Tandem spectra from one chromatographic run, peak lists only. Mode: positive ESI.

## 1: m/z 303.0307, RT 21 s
> 80.9484 , 13
> 82.9454 , 10
> 84.0450 , 2
> 86.0968 , 6
> 88.0399 , 3
> 126.8313 , 2
> 131.9955 , 3
> 132.1019 , 3
> 135.0027 , 3
> 149.0186 , 11
> 150.0215 , 3
> 164.9207 , 3
> 176.0293 , 5
> 176.0657 , 100
> 177.0691 , 10
> 177.0761 , 2
> 184.9799 , 4
> 216.0325 , 3
> 232.1027 , 4
> 234.1184 , 4
> 254.2380 , 2

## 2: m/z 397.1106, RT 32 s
> 58.9937 , 4
> 72.0731 , 4
> 80.9484 , 6
> 82.9455 , 5
> 113.0018 , 4
> 119.9269 , 5
> 120.0809 , 11
> 188.1757 , 6
> 210.0499 , 100
> 211.0535 , 15
> 359.6718 , 6

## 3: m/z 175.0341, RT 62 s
> 55.9351 , 16
> 62.9825 , 7
> 88.9689 , 16
> 90.9482 , 8
> 97.0080 , 12
> 106.9922 , 44
> 107.9505 , 10
> 125.0025 , 82
> 125.9610 , 12
> 128.9508 , 100
> 130.0650 , 8
> 133.9270 , 16
> 135.9451 , 42
> 146.9611 , 48
> 148.0184 , 12
> 151.9374 , 20
> 153.9556 , 13
> 158.0029 , 28
> 158.0596 , 8
> 158.9612 , 13
> 164.1580 , 7
> 175.0339 , 65

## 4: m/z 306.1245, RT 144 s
> 61.8922 , 5
> 90.9771 , 28
> 92.1108 , 7
> 198.8839 , 7
> 203.0355 , 7
> 245.1090 , 9
> 263.0820 , 14
> 306.1241 , 100

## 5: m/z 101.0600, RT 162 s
> 55.0550 , 5
> 56.0503 , 2
> 56.9655 , 41
> 57.0706 , 9
> 58.0659 , 65
> 59.0499 , 100
> 59.0611 , 46
> 60.0451 , 41
> 61.0404 , 11
> 70.0132 , 6
> 72.0814 , 16
> 74.0970 , 59
> 79.0184 , 26
> 85.0290 , 3
> 88.0236 , 14
> 97.0080 , 4
> 101.0600 , 59

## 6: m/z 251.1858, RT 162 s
> 50.9751 , 3
> 53.9848 , 4
> 57.0342 , 6
> 57.9593 , 3
> 59.0499 , 100
> 60.0532 , 4
> 65.8826 , 3
> 70.9011 , 3
> 80.9484 , 10
> 86.0970 , 31
> 88.0761 , 5
> 88.8629 , 3
> 117.0911 , 13
> 126.0870 , 3
> 130.0863 , 4
> 147.1550 , 4
> 242.2604 , 4

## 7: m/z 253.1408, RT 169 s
> 80.9484 , 17
> 82.0765 , 7
> 90.9771 , 8
> 128.9536 , 8
> 130.1227 , 7
> 149.9182 , 7
> 151.1113 , 7
> 193.1197 , 17
> 201.8060 , 6
> 213.9225 , 10
> 253.1407 , 100

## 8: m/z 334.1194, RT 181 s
> 51.9706 , 3
> 72.0451 , 5
> 80.9484 , 12
> 82.9454 , 7
> 90.9771 , 8
> 95.1306 , 4
> 134.0222 , 4
> 159.0654 , 5
> 192.9876 , 4
> 334.1193 , 100

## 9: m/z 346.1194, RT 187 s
> 56.0742 , 2
> 67.9174 , 2
> 80.9484 , 17
> 90.9770 , 7
> 91.9198 , 2
> 97.8933 , 2
> 102.1197 , 2
> 130.0558 , 2
> 186.9386 , 2
> 217.0396 , 2
> 220.9344 , 3
> 316.3892 , 2
> 346.1193 , 100

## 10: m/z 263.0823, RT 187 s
> 72.1056 , 3
> 80.9484 , 14
> 82.9454 , 4
> 90.9771 , 2
> 91.8858 , 3
> 121.1012 , 3
> 128.9536 , 18
> 164.0703 , 3
> 167.1063 , 7
> 185.1167 , 4
> 209.1171 , 3
> 227.1278 , 10
> 242.2698 , 2
> 246.1850 , 6
> 263.0823 , 100

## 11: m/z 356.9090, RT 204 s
> 80.9483 , 10
> 82.9455 , 6
> 90.9771 , 100
> 127.0261 , 5
> 137.0457 , 5
> 164.9205 , 6
> 175.1483 , 6
> 197.7713 , 5
> 202.1678 , 5
> 220.9343 , 75
> 231.0960 , 9
> 237.9742 , 6
> 285.1573 , 6
> 288.9216 , 35
> 307.3543 , 7

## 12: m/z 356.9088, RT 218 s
> 80.9483 , 14
> 82.9454 , 7
> 89.0601 , 5
> 90.9771 , 100
> 95.0445 , 4
> 96.9224 , 6
> 98.9216 , 4
> 107.8833 , 4
> 113.0572 , 3
> 130.0443 , 4
> 164.9202 , 5
> 196.9455 , 4
> 220.9344 , 63
> 288.9215 , 24
> 337.9471 , 4

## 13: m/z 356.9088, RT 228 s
> 54.0681 , 3
> 71.9852 , 4
> 77.1116 , 4
> 80.9483 , 11
> 82.9454 , 5
> 90.9771 , 100
> 91.9802 , 4
> 93.9744 , 4
> 96.9219 , 5
> 98.9530 , 4
> 164.9205 , 6
> 220.2566 , 4
> 220.9343 , 71
> 225.8389 , 4
> 288.1544 , 15
> 288.9214 , 29

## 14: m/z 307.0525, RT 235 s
> 80.9483 , 4
> 90.9772 , 9
> 103.0839 , 2
> 182.1734 , 2
> 262.1516 , 2
> 263.0627 , 14
> 297.3559 , 2
> 307.0525 , 100

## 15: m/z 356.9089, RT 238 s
> 75.0782 , 3
> 80.9306 , 3
> 80.9484 , 13
> 82.9455 , 10
> 87.9835 , 3
> 90.9771 , 100
> 108.9789 , 4
> 212.1416 , 4
> 220.9343 , 52
> 226.2706 , 4
> 261.7867 , 4
> 288.9213 , 23
> 354.2222 , 5

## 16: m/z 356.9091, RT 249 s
> 50.9507 , 2
> 56.0328 , 3
> 64.9229 , 3
> 80.9485 , 8
> 90.9770 , 100
> 108.8674 , 3
> 202.9471 , 3
> 220.9343 , 49
> 228.9961 , 4
> 229.1210 , 4
> 231.9323 , 4
> 288.9217 , 26
> 317.7463 , 4
> 340.2369 , 3

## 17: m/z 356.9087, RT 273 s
> 70.9347 , 3
> 80.9483 , 10
> 82.9455 , 9
> 90.9770 , 100
> 95.8689 , 3
> 96.9224 , 3
> 121.9697 , 3
> 164.8092 , 3
> 220.9342 , 59
> 242.0479 , 4
> 288.9215 , 21

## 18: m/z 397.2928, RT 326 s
> 54.0508 , 5
> 64.9781 , 10
> 71.0862 , 6
> 80.9484 , 29
> 82.9454 , 6
> 90.9771 , 21
> 129.9946 , 6
> 182.1287 , 8
> 199.0726 , 7
> 205.9102 , 7
> 220.9340 , 7
> 282.7457 , 8
> 379.3137 , 19
> 397.2923 , 100

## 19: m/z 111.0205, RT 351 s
> 60.0783 , 2
> 69.0454 , 5
> 70.0658 , 8
> 77.0751 , 3
> 77.9993 , 4
> 83.0608 , 5
> 87.0045 , 100
> 88.0047 , 38
> 89.0024 , 18
> 95.9375 , 3
> 96.0097 , 11
> 97.0099 , 17
> 98.0077 , 9

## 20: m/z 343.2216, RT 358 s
> 67.0850 , 5
> 78.8946 , 5
> 80.9484 , 65
> 82.9454 , 20
> 90.9771 , 46
> 96.1089 , 5
> 105.0336 , 28
> 108.0648 , 6
> 140.0681 , 9
> 158.9641 , 7
> 163.0751 , 39
> 164.0787 , 8
> 216.9226 , 10
> 259.9470 , 6
> 265.8350 , 6
> 343.2215 , 100

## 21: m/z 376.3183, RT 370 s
> 57.9063 , 1
> 80.9483 , 4
> 85.0653 , 4
> 90.9771 , 17
> 91.8888 , 1
> 119.0866 , 1
> 158.9640 , 2
> 165.8891 , 1
> 210.0408 , 1
> 240.9013 , 2
> 241.2184 , 2
> 241.8926 , 1
> 247.1048 , 1
> 258.8948 , 2
> 262.8844 , 3
> 376.3182 , 100

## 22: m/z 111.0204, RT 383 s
> 69.0454 , 4
> 70.0658 , 10
> 70.0690 , 3
> 77.9994 , 9
> 83.0609 , 5
> 87.0045 , 100
> 88.0047 , 59
> 89.0024 , 25
> 90.9482 , 5
> 96.0097 , 19
> 97.0099 , 35
> 98.0076 , 21
> 98.9617 , 4
> 108.8583 , 3

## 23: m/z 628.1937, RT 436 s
> 73.0474 , 52
> 91.0577 , 100
> 149.0447 , 8
> 167.0551 , 18
> 223.0633 , 70
> 225.0426 , 34
> 227.0218 , 8
> 268.9780 , 10
> 281.0503 , 10
> 285.0089 , 54
> 286.0091 , 12
> 297.0821 , 8
> 299.0612 , 43
> 300.0623 , 8
> 355.0692 , 98
> 356.0699 , 35
> 357.0677 , 12
> 359.0275 , 20
> 371.1006 , 31
> 372.1001 , 16
> 373.0801 , 7
> 429.0887 , 9

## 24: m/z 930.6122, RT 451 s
> 91.0577 , 16
> 120.0737 , 6
> 164.9123 , 6
> 197.0114 , 12
> 213.0061 , 24
> 214.9852 , 65
> 215.9851 , 10
> 229.0012 , 100
> 230.0009 , 13
> 230.9805 , 16
> 232.9957 , 21
> 247.0117 , 24
> 267.0896 , 7
> 279.8224 , 6
> 281.1054 , 7
> 283.0842 , 11
> 297.0995 , 9
> 299.0617 , 8
> 299.0787 , 13
> 517.7565 , 6
> 601.4850 , 32
> 602.4875 , 12

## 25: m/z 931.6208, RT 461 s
> 73.0474 , 7
> 91.0579 , 10
> 93.0371 , 5
> 197.0118 , 10
> 198.9910 , 9
> 213.0060 , 21
> 214.9854 , 34
> 215.0030 , 7
> 215.9855 , 6
> 229.0012 , 100
> 230.0011 , 22
> 230.9807 , 11
> 230.9985 , 11
> 232.9963 , 16
> 247.0114 , 25
> 248.9913 , 9
> 267.0903 , 9
> 281.1057 , 8
> 283.0854 , 6
> 299.0788 , 6
> 601.4856 , 20
> 602.4869 , 16

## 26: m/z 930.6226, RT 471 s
> 73.0474 , 4
> 91.0578 , 8
> 93.0370 , 5
> 147.1196 , 4
> 197.0114 , 10
> 198.9906 , 6
> 213.0063 , 19
> 214.9854 , 39
> 215.9854 , 5
> 229.0011 , 100
> 230.0005 , 13
> 230.9802 , 10
> 232.9960 , 11
> 247.0113 , 14
> 248.9911 , 6
> 267.0896 , 5
> 281.1054 , 6
> 283.0839 , 8
> 299.0613 , 7
> 299.0797 , 6
> 601.4846 , 22
> 602.4880 , 10

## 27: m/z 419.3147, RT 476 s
> 57.0706 , 29
> 71.0861 , 69
> 85.1016 , 36
> 147.1369 , 2
> 149.0232 , 100
> 150.0263 , 10
> 251.0815 , 2
> 254.0570 , 2
> 309.8538 , 2
> 321.1595 , 3
> 397.3715 , 2

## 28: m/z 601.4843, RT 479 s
> 60.0622 , 5
> 116.0197 , 7
> 177.9577 , 7
> 213.0063 , 18
> 214.9858 , 37
> 229.0012 , 100
> 230.0009 , 14
> 232.9959 , 20
> 247.0118 , 23
> 248.9909 , 8
> 317.8644 , 8
> 355.0263 , 8
> 390.2406 , 7
> 398.9301 , 6
> 467.5287 , 7
> 493.3066 , 8
> 502.1618 , 7

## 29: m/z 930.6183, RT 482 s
> 73.0473 , 4
> 91.0577 , 9
> 93.0369 , 4
> 197.0114 , 11
> 198.9906 , 7
> 213.0063 , 19
> 214.9854 , 37
> 215.9851 , 5
> 229.0011 , 100
> 230.0003 , 10
> 230.9803 , 13
> 232.9959 , 12
> 247.0117 , 17
> 248.9905 , 9
> 267.0895 , 5
> 281.1051 , 6
> 283.0836 , 8
> 297.0998 , 4
> 299.0615 , 6
> 299.0798 , 5
> 601.4848 , 21
> 602.4885 , 8

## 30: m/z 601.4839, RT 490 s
> 51.0466 , 6
> 89.9512 , 9
> 119.8574 , 9
> 126.1022 , 8
> 131.0824 , 8
> 145.1231 , 9
> 197.0112 , 13
> 198.9899 , 8
> 213.0062 , 25
> 214.9854 , 48
> 229.0009 , 100
> 230.0009 , 20
> 230.9978 , 9
> 247.0116 , 25
> 289.9217 , 9
> 398.9882 , 9
> 445.4195 , 9
> 502.7332 , 10
> 601.4777 , 11

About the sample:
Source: Homo sapiens
MS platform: Q Exactive
Material: blood plasma
Project: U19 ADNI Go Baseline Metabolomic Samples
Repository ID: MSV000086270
